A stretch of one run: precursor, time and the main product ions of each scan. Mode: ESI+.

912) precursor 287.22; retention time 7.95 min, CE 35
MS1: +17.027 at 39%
187.2008  87 / 188.9589  49 / 201.0060  452 / 202.1168  702 / 222.9624  38 / 238.0426  72 / 241.2813  93 / 245.8577  272 / 258.8081  58 / 263.7722  91 / 269.2404  999 / 278.3193  487

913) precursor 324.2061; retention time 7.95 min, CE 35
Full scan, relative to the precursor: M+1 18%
212.2354  18 / 213.0336  20 / 268.1923  209 / 269.2623  999 / 283.7958  11 / 307.1684  19 / 312.8206  20 / 316.1747  40

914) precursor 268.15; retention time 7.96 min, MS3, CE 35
184.0857  25 / 212.1101  999 / 252.1857  72

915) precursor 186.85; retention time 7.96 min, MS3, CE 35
96.9500  62 / 114.7859  224 / 124.8409  227 / 130.0108  29 / 142.9517  188 / 145.8601  999 / 163.9987  153

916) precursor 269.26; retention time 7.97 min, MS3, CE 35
63.3895  16 / 167.0688  18 / 212.0121  218 / 213.1050  999 / 250.6933  19 / 253.2000  65

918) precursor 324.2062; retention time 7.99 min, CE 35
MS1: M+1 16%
212.0865  28 / 268.1240  999 / 279.1282  10

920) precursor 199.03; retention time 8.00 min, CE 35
72.0772  121 / 85.9517  220 / 94.9913  86 / 96.9068  763 / 100.0457  231 / 107.1287  805 / 111.0119  102 / 111.9628  134 / 113.8705  130 / 124.8724  176 / 129.0616  98 / 137.0270  105 / 156.0911  98 / 158.0116  999 / 163.0836  611 / 164.0918  213 / 170.8184  174 / 180.0206  110

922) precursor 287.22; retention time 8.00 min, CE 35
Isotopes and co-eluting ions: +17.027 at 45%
114.8697  90 / 124.8375  154 / 133.0311  81 / 134.8796  209 / 162.9355  57 / 189.0158  153 / 199.1364  124 / 202.1016  999 / 214.7498  53 / 222.9769  257 / 224.9482  441 / 232.2180  580 / 246.0138  756 / 258.9651  109 / 269.0672  958 / 275.7141  156

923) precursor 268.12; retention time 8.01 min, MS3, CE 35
184.0141  12 / 212.0721  999 / 252.0897  71

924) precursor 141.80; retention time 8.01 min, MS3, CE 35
97.7871  999 / 113.7921  59

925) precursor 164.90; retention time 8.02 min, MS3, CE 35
86.4686  12 / 98.9044  54 / 128.9332  81 / 146.8612  999 / 152.9209  28

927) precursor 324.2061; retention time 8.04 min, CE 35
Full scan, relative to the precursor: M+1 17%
212.0244  18 / 268.2282  999 / 279.0769  14

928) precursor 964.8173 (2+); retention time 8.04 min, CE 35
939.3495  71 / 966.6822  53 / 1723.9695  121 / 1798.4452  999 / 1805.3561  183 / 1820.1716  23 / 1826.0714  64 / 1837.0653  343 / 1853.5758  29 / 1864.3884  54 / 1865.0735  84 / 1877.1573  24 / 1884.8480  38 / 1895.6237  25 / 1903.0934  125 / 1904.1946  540 / 1914.6902  52 / 1924.2042  69

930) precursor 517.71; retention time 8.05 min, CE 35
274.0891  539 / 342.2091  133 / 419.1141  705 / 423.8814  372 / 499.9340  999

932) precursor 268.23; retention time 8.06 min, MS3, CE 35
212.0522  999 / 252.1078  55

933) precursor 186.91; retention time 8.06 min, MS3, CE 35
96.8685  365 / 114.9500  412 / 124.7952  978 / 126.1163  68 / 142.8937  778 / 145.9660  999 / 163.7611  74

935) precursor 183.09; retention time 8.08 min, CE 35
105.0611  27 / 128.9154  93 / 137.9858  12 / 141.8482  999 / 146.8686  263 / 164.9692  661

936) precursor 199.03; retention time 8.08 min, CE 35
70.9637  91 / 81.0208  83 / 93.0979  148 / 95.0593  149 / 96.9421  358 / 98.1074  84 / 101.0109  93 / 106.9949  191 / 111.0459  263 / 113.9748  88 / 120.9893  329 / 122.1046  63 / 153.0625  138 / 156.9605  79 / 157.9324  999 / 179.9628  67 / 181.0301  497 / 191.7912  150

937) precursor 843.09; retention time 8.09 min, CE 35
373.0966  468 / 717.8969  335 / 753.8430  999

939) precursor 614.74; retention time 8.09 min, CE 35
269.1329  832 / 320.0483  476 / 321.2642  203 / 350.2028  296 / 359.2494  183 / 452.4512  427 / 549.9572  224 / 551.2902  171 / 573.4794  620 / 596.8162  999 / 597.5167  328 / 607.5391  178

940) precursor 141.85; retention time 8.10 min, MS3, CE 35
72.8482  16 / 97.9138  999 / 98.7030  19 / 113.9144  19

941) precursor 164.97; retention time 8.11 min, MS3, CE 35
78.8500  11 / 82.8698  38 / 84.8375  40 / 128.8661  164 / 137.0150  74 / 146.9153  999

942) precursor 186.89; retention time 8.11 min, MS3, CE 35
96.9608  35 / 114.9287  137 / 124.9106  294 / 128.7862  55 / 142.9248  139 / 145.8899  999 / 156.9625  50 / 163.6079  100 / 169.0866  15

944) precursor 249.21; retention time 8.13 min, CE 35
100.8809  23 / 116.9791  139 / 133.0505  83 / 161.0738  56 / 173.0231  999 / 175.1705  264 / 193.0061  199 / 203.0011  31 / 234.9113  25 / 240.1628  115

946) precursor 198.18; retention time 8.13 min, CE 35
66.8941  110 / 72.0759  350 / 78.9775  96 / 81.0172  252 / 84.0218  100 / 92.9561  346 / 94.9696  229 / 95.8821  98 / 97.0071  577 / 109.0204  105 / 114.0872  106 / 121.1516  159 / 122.8762  93 / 142.1634  346 / 156.9838  999 / 163.1066  151 / 179.9876  674 / 181.2092  240

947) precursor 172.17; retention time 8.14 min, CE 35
66.9924  19 / 89.0206  24 / 113.0020  51 / 126.1303  38 / 127.8685  17 / 130.9557  999 / 133.0580  14 / 154.0492  238

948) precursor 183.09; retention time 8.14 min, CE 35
122.9911  12 / 128.9076  80 / 139.0177  14 / 141.9620  999 / 146.8678  320 / 154.9637  16 / 164.9868  797

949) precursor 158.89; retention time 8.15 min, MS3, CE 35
96.7968  999 / 105.6882  48 / 114.6118  185 / 116.8154  41 / 117.7579  25 / 128.9084  40

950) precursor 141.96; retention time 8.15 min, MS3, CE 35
89.0026  22 / 97.9031  999 / 113.8396  95

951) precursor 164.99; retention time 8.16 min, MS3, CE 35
81.0488  28 / 91.1393  33 / 110.9369  166 / 128.2992  85 / 129.0167  176 / 147.0755  999

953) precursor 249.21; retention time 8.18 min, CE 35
101.0102  36 / 116.9306  59 / 134.9355  20 / 172.9040  999 / 174.8433  100 / 176.0235  16 / 191.1876  27 / 192.9878  71 / 202.9794  33 / 207.9791  16 / 231.0491  210 / 234.9486  26 / 242.2397  19 / 244.2482  19

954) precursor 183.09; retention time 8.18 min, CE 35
111.0456  19 / 128.9062  63 / 138.9633  18 / 141.9520  999 / 146.9647  412 / 159.8862  25 / 164.9097  747

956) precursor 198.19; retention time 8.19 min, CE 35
66.9065  81 / 68.9074  338 / 81.0591  160 / 82.8966  187 / 86.0896  60 / 96.0203  95 / 96.9010  279 / 107.1202  281 / 121.0649  150 / 123.0193  35 / 125.1064  135 / 142.1756  130 / 152.1252  61 / 156.8899  999 / 170.2137  138 / 180.1138  199

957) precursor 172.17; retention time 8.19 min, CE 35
115.9036  93 / 130.8554  999 / 148.8061  43 / 153.9788  275 / 155.1554  78

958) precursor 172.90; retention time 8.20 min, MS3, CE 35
115.0859  406 / 117.0914  999

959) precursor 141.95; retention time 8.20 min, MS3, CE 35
97.8242  999 / 114.0694  110

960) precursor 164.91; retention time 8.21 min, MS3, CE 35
94.8964  90 / 128.8616  87 / 146.9329  999 / 154.8284  50

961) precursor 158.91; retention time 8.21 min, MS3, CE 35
96.8478  999 / 108.8573  24 / 114.8081  353 / 117.6049  41 / 128.8890  42 / 140.5488  21 / 148.9317  37

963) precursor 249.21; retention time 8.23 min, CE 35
115.0007  266 / 117.0220  168 / 172.9044  999 / 176.8887  33 / 191.1538  82 / 193.1719  56 / 226.7675  97 / 231.2291  141

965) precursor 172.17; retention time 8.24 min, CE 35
109.9360  97 / 111.9096  40 / 125.9592  79 / 130.8654  999 / 152.0443  19 / 154.0443  130

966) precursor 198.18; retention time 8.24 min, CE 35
68.9451  132 / 80.9883  302 / 82.9583  351 / 95.0113  235 / 96.9176  433 / 99.9657  269 / 106.8924  160 / 110.8839  134 / 114.0239  104 / 121.1142  309 / 124.9998  59 / 135.0217  181 / 152.0345  61 / 156.8895  999 / 166.0435  47 / 170.9357  68 / 180.0619  459 / 181.1310  57

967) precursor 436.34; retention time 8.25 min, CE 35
368.4175  32 / 370.0964  93 / 373.3919  19 / 391.0450  999 / 418.3234  90 / 419.0206  19

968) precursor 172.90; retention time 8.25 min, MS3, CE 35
114.8173  557 / 116.9567  999

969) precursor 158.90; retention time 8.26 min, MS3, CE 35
96.8571  999 / 112.9072  21 / 114.9185  383 / 128.9936  31 / 130.9758  21

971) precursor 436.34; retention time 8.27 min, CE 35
150.9870  79 / 171.1650  45 / 319.9492  29 / 322.7455  14 / 374.9857  18 / 391.0582  999 / 395.0113  33 / 399.2198  21 / 401.1753  30

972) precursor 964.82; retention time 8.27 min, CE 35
429.9679  218 / 507.1833  395 / 582.0858  594 / 844.0052  344 / 876.9866  830 / 890.9077  999 / 928.9410  272

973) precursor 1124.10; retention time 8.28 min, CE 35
716.6407  676 / 991.9550  999

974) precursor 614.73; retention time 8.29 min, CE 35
463.2204  230 / 469.7023  699 / 486.3214  999 / 529.2048  164 / 596.9332  361

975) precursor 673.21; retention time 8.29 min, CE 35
310.7094  556 / 472.4517  115 / 545.0438  191 / 582.9409  391 / 633.2155  999 / 652.7539  461 / 654.8575  153 / 657.9153  321

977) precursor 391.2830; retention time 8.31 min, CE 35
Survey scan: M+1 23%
149.0448  424 / 150.1577  357 / 166.9608  230 / 167.9924  124 / 260.2533  39 / 261.1632  240 / 261.7825  38 / 280.1616  999 / 289.1624  101 / 343.0500  247 / 344.3817  202 / 346.0961  110 / 351.0538  109 / 352.1047  14 / 361.8800  75 / 369.4493  65 / 372.9644  167 / 373.7226  121

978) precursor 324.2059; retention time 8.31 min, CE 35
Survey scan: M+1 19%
129.0047  26 / 213.1298  52 / 268.3114  205 / 269.3182  999 / 285.0084  21

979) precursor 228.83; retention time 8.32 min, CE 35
84.0041  17 / 129.0480  44 / 147.0685  33 / 165.1044  55 / 169.1417  11 / 170.1000  38 / 188.0319  25 / 200.1110  14 / 219.0471  11 / 223.1063  999 / 223.9810  20

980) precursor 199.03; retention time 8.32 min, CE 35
66.9807  210 / 92.9707  134 / 95.0670  334 / 97.9572  134 / 100.0473  512 / 106.9627  388 / 110.9866  389 / 114.0075  387 / 125.0513  430 / 139.0607  196 / 141.9457  297 / 143.0936  145 / 152.9903  206 / 158.0322  479 / 162.9932  496 / 180.1514  346 / 181.0939  999 / 182.2116  230

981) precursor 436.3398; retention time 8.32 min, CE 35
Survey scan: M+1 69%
148.9089  15 / 274.8940  27 / 279.1072  12 / 303.0943  19 / 321.2455  16 / 347.2448  35 / 364.2393  12 / 365.1655  12 / 372.2825  13 / 390.9887  999 / 391.8346  99 / 400.7520  11 / 418.7743  57 / 425.7014  17

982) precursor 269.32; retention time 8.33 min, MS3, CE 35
120.9675  17 / 121.9805  21 / 157.2061  16 / 212.0913  373 / 213.0211  999 / 251.1215  14 / 253.2314  96

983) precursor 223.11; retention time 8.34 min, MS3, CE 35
83.9022  52 / 102.0562  12 / 111.1637  13 / 112.1580  15 / 129.0170  145 / 129.9197  12 / 147.3673  61 / 200.1631  44 / 201.0980  33 / 202.1741  20 / 205.7312  19 / 207.7332  57 / 210.1191  22 / 211.4401  139 / 212.2635  30 / 217.1796  999 / 217.9063  24

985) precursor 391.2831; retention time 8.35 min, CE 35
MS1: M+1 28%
114.0824  32 / 149.8109  366 / 168.0256  241 / 260.3183  57 / 261.0829  174 / 261.9326  18 / 279.9835  999 / 289.3091  34 / 293.1797  35 / 312.1125  95 / 351.0001  459 / 371.1517  36 / 380.8722  16

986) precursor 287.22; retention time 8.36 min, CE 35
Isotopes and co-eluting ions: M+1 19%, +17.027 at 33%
125.0481  74 / 151.1870  146 / 174.0085  47 / 200.9177  354 / 202.1022  36 / 224.9896  224 / 245.8111  39 / 259.1352  202 / 269.2299  71 / 278.2862  999 / 279.1016  146

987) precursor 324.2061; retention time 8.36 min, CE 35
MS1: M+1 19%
171.1027  14 / 184.1735  11 / 212.2642  11 / 213.1497  24 / 268.0880  300 / 269.1413  999 / 279.0338  13 / 283.9544  18 / 289.2948  16 / 295.1838  24 / 312.3349  26

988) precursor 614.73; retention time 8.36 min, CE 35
409.9759  999

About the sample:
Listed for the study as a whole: food metagenome, blank sample
Acquired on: LTQ-FT (Thermo Fisher Scientific)
Run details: organism: food metagenome; food: Pork sausage Vienna
Study: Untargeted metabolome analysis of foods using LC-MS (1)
